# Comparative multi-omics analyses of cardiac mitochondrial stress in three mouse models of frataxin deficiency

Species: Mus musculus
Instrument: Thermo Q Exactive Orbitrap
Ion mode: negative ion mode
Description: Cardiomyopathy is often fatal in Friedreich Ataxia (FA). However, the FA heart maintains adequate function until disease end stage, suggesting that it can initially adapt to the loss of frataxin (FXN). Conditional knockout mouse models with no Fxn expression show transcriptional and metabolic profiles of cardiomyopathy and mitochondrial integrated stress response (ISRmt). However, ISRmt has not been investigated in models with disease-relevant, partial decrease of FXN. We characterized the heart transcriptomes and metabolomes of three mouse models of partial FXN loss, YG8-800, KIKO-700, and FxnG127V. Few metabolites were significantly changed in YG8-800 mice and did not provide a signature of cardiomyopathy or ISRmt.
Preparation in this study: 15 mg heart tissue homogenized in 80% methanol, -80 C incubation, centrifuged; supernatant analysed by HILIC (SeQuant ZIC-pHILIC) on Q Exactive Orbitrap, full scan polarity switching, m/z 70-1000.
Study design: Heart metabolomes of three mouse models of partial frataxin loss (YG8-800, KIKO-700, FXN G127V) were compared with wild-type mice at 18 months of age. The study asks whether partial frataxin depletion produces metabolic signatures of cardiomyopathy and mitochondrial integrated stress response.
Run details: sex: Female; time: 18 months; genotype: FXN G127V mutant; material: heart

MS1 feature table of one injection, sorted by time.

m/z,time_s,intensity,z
198.959,838,2.2e4,-
128.031,838,1.9e4,-
298.931,839,3.9e4,-
254.034,839,2.3e4,-
154.975,842,5.2e4,-
300.541,842,4.1e4,2
149.009,842,2.6e4,-
235.046,842,2.1e4,-
403.555,842,2.1e4,-
236.023,843,1.4e5,-
602.090,843,4.4e4,-
254.959,843,3.9e4,-
282.963,843,2.2e4,-
118.030,843,1.8e4,-
209.030,845,1.8e5,1
165.040,845,9.5e4,-
275.088,845,2.6e4,-
119.031,845,1.7e4,-
118.998,846,6.4e4,-
313.004,846,4.9e4,-
303.083,846,4.1e4,-
148.040,846,3.2e4,-
118.005,846,1.8e4,-
262.963,846,1.6e4,-
187.010,846,1.5e4,-
254.913,847,4.9e4,-
274.872,847,2.6e4,-
241.217,847,1.6e4,-
333.031,849,6.5e4,2
667.069,849,5.7e4,-
261.007,849,4.2e4,-
588.074,849,4.1e4,-
688.054,849,3.1e4,-
703.016,849,1.7e4,-
185.057,849,1.6e4,-
89.002,849,1.5e4,-
73.899,850,2.6e4,-
230.997,850,2.4e4,-
785.026,851,4.8e4,-
192.023,851,3.5e4,-
